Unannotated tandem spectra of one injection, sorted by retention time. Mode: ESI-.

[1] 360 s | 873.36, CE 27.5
**+ (up to 10%)** 752.65 / 796.63 / 811.73 / 737.64 / 751.80 / 796.02 / 810.61 / 812.70 / 750.66
**++ (10 to 30%)** 724.68 / 725.73
**+++ (30 to 70%)** 726.74
**++++ (over 70%)** 741.73

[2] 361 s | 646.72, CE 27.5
**+ (up to 10%)** 613.82 / 629.71
**++ (10 to 30%)** 615.66 / 628.64 / 366.45 / 263.04 / 406.38 / 598.70 / 392.46 / 347.34
**+++ (30 to 70%)** 365.44 / 617.61 / 391.38 / 364.39 / 627.56 / 614.63
**++++ (over 70%)** 390.37 / 616.64

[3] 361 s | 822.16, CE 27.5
**+ (up to 10%)** 790.68 / 393.41 / 636.73 / 637.62 / 307.16
**++ (10 to 30%)** 674.67 / 660.12 / 770.86 / 761.84 / 658.65 / 688.61 / 803.74 / 759.57 / 802.70 / 774.81
**+++ (30 to 70%)** 760.55 / 771.72
**++++ (over 70%)** 660.76

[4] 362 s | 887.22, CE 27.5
**+ (up to 10%)** 834.39 / 810.74 / 750.88 / 751.59
**++ (10 to 30%)** 725.63 / 766.60 / 809.62 / 827.67 / 808.57
**+++ (30 to 70%)** 825.59 / 826.71 / 739.59 / 724.56 / 764.36
**++++ (over 70%)** 824.61 / 765.59 / 823.57 / 738.59

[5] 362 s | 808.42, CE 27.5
**+ (up to 10%)** 758.36 / 688.41 / 598.67
**++ (10 to 30%)** 661.49 / 433.37 / 731.47
**+++ (30 to 70%)** 646.56 / 746.60
**++++ (over 70%)** 687.46

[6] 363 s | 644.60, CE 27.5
**+ (up to 10%)** 347.34 / 366.39 / 389.51 / 362.47
**++ (10 to 30%)** 364.34 / 615.68 / 388.38 / 391.42 / 261.13 / 613.75 / 406.41 / 596.68 / 363.41
**+++ (30 to 70%)** 365.37 / 612.71
**++++ (over 70%)** 627.50 / 614.62 / 390.47

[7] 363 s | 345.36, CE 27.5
**+ (up to 10%)** 331.27
**++ (10 to 30%)** 314.25
**++++ (over 70%)** 313.28

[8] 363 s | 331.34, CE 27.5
**+ (up to 10%)** 331.28
**++ (10 to 30%)** 314.25
**++++ (over 70%)** 313.30

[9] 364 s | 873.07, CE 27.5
**+ (up to 10%)** 797.75 / 725.54
**++ (10 to 30%)** 724.55
**++++ (over 70%)** 741.60

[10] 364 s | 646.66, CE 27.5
**+ (up to 10%)** 367.46 / 629.61
**++ (10 to 30%)** 391.43 / 615.58 / 406.38 / 366.36 / 628.58 / 263.29 / 392.45 / 598.59 / 347.45
**+++ (30 to 70%)** 365.44 / 364.40 / 617.71 / 627.56 / 614.71
**++++ (over 70%)** 390.35 / 616.67

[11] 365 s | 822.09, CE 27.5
**+ (up to 10%)** 761.70 / 784.79 / 806.60 / 770.23 / 690.93 / 482.16
**++ (10 to 30%)** 760.57 / 802.74 / 674.65 / 636.64 / 658.48 / 759.87 / 688.72 / 659.52 / 689.50 / 790.53
**+++ (30 to 70%)** 771.71
**++++ (over 70%)** 660.63

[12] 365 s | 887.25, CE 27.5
**+ (up to 10%)** 850.65 / 836.64 / 809.46
**++ (10 to 30%)** 725.70 / 827.68 / 810.34 / 834.69 / 766.51 / 835.62
**+++ (30 to 70%)** 825.59 / 739.55 / 826.68 / 764.52 / 738.55 / 724.55
**++++ (over 70%)** 765.52 / 824.60 / 823.60

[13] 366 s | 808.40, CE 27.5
**+ (up to 10%)** 758.59 / 688.34
**++ (10 to 30%)** 661.39 / 731.47 / 433.37
**+++ (30 to 70%)** 646.64 / 746.47
**++++ (over 70%)** 687.56

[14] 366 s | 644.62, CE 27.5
**+ (up to 10%)** 363.42 / 597.65
**++ (10 to 30%)** 612.60 / 613.82 / 388.42 / 391.43 / 261.23 / 406.40 / 626.85 / 596.67 / 347.39 / 366.39
**+++ (30 to 70%)** 365.40 / 615.67 / 364.48
**++++ (over 70%)** 627.57 / 390.35 / 614.65

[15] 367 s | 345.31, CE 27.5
**+ (up to 10%)** 331.23
**++ (10 to 30%)** 314.22
**++++ (over 70%)** 313.33

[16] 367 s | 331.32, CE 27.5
**+ (up to 10%)** 331.22
**++ (10 to 30%)** 314.25
**++++ (over 70%)** 313.32

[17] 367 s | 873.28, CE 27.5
**+ (up to 10%)** 737.57 / 810.49 / 811.66 / 752.56 / 751.57 / 711.44 / 795.85 / 813.62 / 750.54 / 797.68
**++ (10 to 30%)** 724.67 / 726.64 / 796.47 / 725.54
**++++ (over 70%)** 741.72

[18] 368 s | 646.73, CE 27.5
**+ (up to 10%)** 599.63 / 367.47
**++ (10 to 30%)** 615.73 / 628.63 / 263.26 / 366.40 / 406.47 / 598.68 / 392.48 / 347.37
**+++ (30 to 70%)** 365.46 / 614.74 / 617.72 / 391.43 / 364.48 / 627.61
**++++ (over 70%)** 390.39 / 616.68

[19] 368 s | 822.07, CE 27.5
**+ (up to 10%)** 686.76 / 380.43 / 700.62 / 688.53 / 807.36 / 775.58
**++ (10 to 30%)** 761.62 / 674.54 / 636.59 / 771.71 / 658.48 / 803.63 / 759.53 / 802.50 / 790.62
**+++ (30 to 70%)** 760.58 / 659.70
**++++ (over 70%)** 660.80

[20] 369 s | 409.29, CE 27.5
**+ (up to 10%)** 392.36 / 352.15 / 349.20 / 394.44 / 353.26
**++ (10 to 30%)** 336.21
**+++ (30 to 70%)** 391.30
**++++ (over 70%)** 335.16

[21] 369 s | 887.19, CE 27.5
**+ (up to 10%)** 810.69 / 751.72 / 755.52 / 808.49
**++ (10 to 30%)** 766.62 / 725.65 / 809.49 / 886.81 / 827.57
**+++ (30 to 70%)** 738.61 / 824.60 / 823.54 / 739.53 / 826.63 / 724.56 / 825.58 / 764.46
**++++ (over 70%)** 765.57

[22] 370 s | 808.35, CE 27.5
**+ (up to 10%)** 746.00 / 365.23 / 688.27 / 760.53 / 303.11 / 685.66
**++ (10 to 30%)** 661.54 / 433.42 / 731.48
**+++ (30 to 70%)** 746.62
**++++ (over 70%)** 687.50 / 646.59

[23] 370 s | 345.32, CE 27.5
**+ (up to 10%)** 331.33
**++ (10 to 30%)** 314.34
**++++ (over 70%)** 313.26

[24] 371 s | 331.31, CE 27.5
**+ (up to 10%)** 331.31
**++ (10 to 30%)** 314.31
**++++ (over 70%)** 313.30

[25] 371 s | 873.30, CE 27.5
**+ (up to 10%)** 752.61 / 737.58 / 751.59 / 811.68 / 810.59 / 711.59 / 750.53 / 795.62 / 738.60
**++ (10 to 30%)** 724.59 / 725.67 / 796.52
**+++ (30 to 70%)** 726.69
**++++ (over 70%)** 741.67

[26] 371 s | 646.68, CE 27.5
**+ (up to 10%)** 392.43 / 367.36 / 629.76
**++ (10 to 30%)** 391.37 / 627.54 / 614.62 / 617.73 / 615.70 / 366.44 / 406.45 / 263.24 / 628.63 / 598.64 / 347.32
**+++ (30 to 70%)** 365.47 / 364.35
**++++ (over 70%)** 390.40 / 616.68

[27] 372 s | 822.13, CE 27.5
**+ (up to 10%)** 636.57 / 753.42 / 771.65 / 699.55 / 700.79 / 761.31 / 758.62 / 637.63 / 731.76 / 689.14 / 774.61 / 803.64
**++ (10 to 30%)** 760.33 / 674.62 / 658.84 / 802.63
**+++ (30 to 70%)** 660.63
**++++ (over 70%)** 659.64

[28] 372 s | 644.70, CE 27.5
**+ (up to 10%)** 347.33 / 366.43 / 235.29 / 407.47
**++ (10 to 30%)** 388.40 / 391.48 / 261.32 / 613.75 / 406.46 / 596.63 / 363.44
**+++ (30 to 70%)** 365.44 / 364.51 / 615.71 / 612.61
**++++ (over 70%)** 627.45 / 390.40 / 614.67

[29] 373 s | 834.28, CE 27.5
**+ (up to 10%)** 686.48 / 771.65 / 702.63 / 392.57 / 685.40 / 672.62
**++ (10 to 30%)** 741.90 / 711.54 / 712.52 / 699.63 / 744.71 / 713.43 / 770.55 / 772.68
**+++ (30 to 70%)** 701.72 / 743.71
**++++ (over 70%)** 742.72 / 700.69

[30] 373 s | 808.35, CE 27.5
**+ (up to 10%)** 731.35 / 433.52 / 745.97 / 598.77 / 365.40 / 688.22 / 760.74 / 685.44
**++ (10 to 30%)** 746.70 / 661.54
**+++ (30 to 70%)** 687.47
**++++ (over 70%)** 646.58

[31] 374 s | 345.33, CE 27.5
**+ (up to 10%)** 331.30
**++ (10 to 30%)** 314.33
**++++ (over 70%)** 313.29

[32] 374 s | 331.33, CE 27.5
**+ (up to 10%)** 331.28
**++ (10 to 30%)** 314.28
**++++ (over 70%)** 313.29

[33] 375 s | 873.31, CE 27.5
**+ (up to 10%)** 796.57 / 811.59 / 751.48 / 752.57 / 737.54 / 795.93 / 750.58 / 812.80 / 810.65 / 710.67
**++ (10 to 30%)** 726.64 / 724.55 / 725.68
**++++ (over 70%)** 741.66

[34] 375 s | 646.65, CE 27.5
**+ (up to 10%)** 392.51 / 599.71 / 629.73
**++ (10 to 30%)** 406.37 / 615.69 / 627.60 / 366.37 / 263.25 / 628.61 / 598.72 / 347.45
**+++ (30 to 70%)** 365.40 / 364.48 / 617.70 / 391.45 / 614.73
**++++ (over 70%)** 390.39 / 616.71

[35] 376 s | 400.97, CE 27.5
**+ (up to 10%)** 295.97
**++++ (over 70%)** 400.87 / 294.89

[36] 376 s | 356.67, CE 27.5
**+ (up to 10%)** 313.61 / 311.55 / 204.96 / 337.14 / 339.19 / 342.27 / 334.13
**++ (10 to 30%)** 310.85
**++++ (over 70%)** 294.99 / 312.55

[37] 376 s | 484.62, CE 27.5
**+ (up to 10%)** 400.98 / 461.99 / 378.78 / 458.79
**++++ (over 70%)** 440.91

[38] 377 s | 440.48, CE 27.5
**+ (up to 10%)** 378.70 / 438.95 / 334.80 / 370.93 / 396.85 / 401.84 / 396.17 / 418.51
**++++ (over 70%)** 400.97

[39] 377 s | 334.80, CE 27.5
**+ (up to 10%)** 296.05
**++++ (over 70%)** 294.90

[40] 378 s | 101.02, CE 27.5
**++ (10 to 30%)** 56.94
**++++ (over 70%)** 100.89

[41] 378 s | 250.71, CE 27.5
**+ (up to 10%)** 178.98 / 205.35 / 233.08 / 235.07 / 232.14 / 222.28 / 220.19 / 221.17 / 235.98 / 207.75 / 177.13 / 180.00
**++ (10 to 30%)** 206.17
**+++ (30 to 70%)** 188.84
**++++ (over 70%)** 206.78

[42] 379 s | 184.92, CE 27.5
**+ (up to 10%)** 69.02 / 140.04 / 142.25 / 112.83 / 155.32 / 166.06 / 153.07 / 79.06 / 151.81 / 125.80 / 149.39 / 70.92
**++ (10 to 30%)** 123.02 / 115.14
**+++ (30 to 70%)** 185.15 / 89.04
**++++ (over 70%)** 166.98 / 141.08

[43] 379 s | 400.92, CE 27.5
**+ (up to 10%)** 377.96 / 386.90 / 357.01 / 295.99 / 383.04 / 384.03
**++++ (over 70%)** 400.82 / 294.98

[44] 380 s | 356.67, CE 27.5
**+ (up to 10%)** 338.02 / 317.17 / 339.87 / 357.04 / 343.00 / 335.09 / 343.94 / 314.06 / 287.30 / 251.00
**++ (10 to 30%)** 333.94 / 321.10 / 311.10
**+++ (30 to 70%)** 312.00 / 346.92 / 338.98
**++++ (over 70%)** 294.92 / 312.68

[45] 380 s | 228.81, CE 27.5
**+ (up to 10%)** 209.99 / 211.27 / 196.96 / 138.18 / 167.27
**++ (10 to 30%)** 184.27
**++++ (over 70%)** 188.90 / 184.94

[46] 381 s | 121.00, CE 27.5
**+ (up to 10%)** 76.89 / 93.08
**++++ (over 70%)** 120.93

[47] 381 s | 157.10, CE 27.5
**+ (up to 10%)** 139.00 / 113.03 / 138.14 / 113.96 / 71.15 / 98.95 / 94.95 / 129.16 / 119.84 / 69.04 / 139.89
**++++ (over 70%)** 157.02

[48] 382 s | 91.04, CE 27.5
**+ (up to 10%)** 71.00 / 59.00 / 88.86
**++++ (over 70%)** 90.90

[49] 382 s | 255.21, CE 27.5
**+ (up to 10%)** 238.09 / 210.94 / 222.92
**++ (10 to 30%)** 254.99 / 235.99
**++++ (over 70%)** 236.90

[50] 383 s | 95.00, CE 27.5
**+ (up to 10%)** 94.05
**++++ (over 70%)** 94.91

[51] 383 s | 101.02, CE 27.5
**+ (up to 10%)** 56.91 / 73.07
**++++ (over 70%)** 100.94

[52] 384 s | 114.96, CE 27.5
**+ (up to 10%)** 70.94
**++++ (over 70%)** 115.01

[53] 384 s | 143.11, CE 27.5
**+ (up to 10%)** 125.08 / 99.00 / 99.72 / 114.03 / 98.03 / 123.83 / 114.88
**++++ (over 70%)** 143.13

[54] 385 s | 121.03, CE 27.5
**+ (up to 10%)** 76.93
**++++ (over 70%)** 120.97

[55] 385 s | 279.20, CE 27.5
**+ (up to 10%)** 270.95 / 268.85 / 259.92 / 247.17 / 256.83 / 239.06
**++ (10 to 30%)** 270.01
**+++ (30 to 70%)** 260.97
**++++ (over 70%)** 234.84

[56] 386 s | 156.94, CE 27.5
**+ (up to 10%)** 138.78 / 112.93 / 129.11 / 110.95 / 58.90 / 86.05 / 126.97 / 119.98
**++++ (over 70%)** 157.09

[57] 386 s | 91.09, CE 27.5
**+ (up to 10%)** 70.97 / 58.96 / 89.01
**++++ (over 70%)** 90.93

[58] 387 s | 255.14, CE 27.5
**+ (up to 10%)** 210.99
**++ (10 to 30%)** 255.08
**++++ (over 70%)** 236.81

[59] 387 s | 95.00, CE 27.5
**+ (up to 10%)** 93.97
**++++ (over 70%)** 94.89

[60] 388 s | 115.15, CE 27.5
**+ (up to 10%)** 71.02 / 96.97
**++++ (over 70%)** 114.98

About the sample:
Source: Rattus norvegicus
MS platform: Thermo Q Exactive Orbitrap
Preparation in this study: Brain hemisphere flash frozen in liquid nitrogen; reversed phase ACE Excel 2 C18-PFP column (100 x 2.1 mm, 2 um); Thermo Q Exactive Orbitrap, positive and negative modes.
This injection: method: negative mode, reversed phase C18-PFP; material: brain tissue; chromatography: Reversed phase; ACE Excel 2 C18-PFP (100 x 2.1mm, 2um)
Study: Cocaine administration and withdrawal
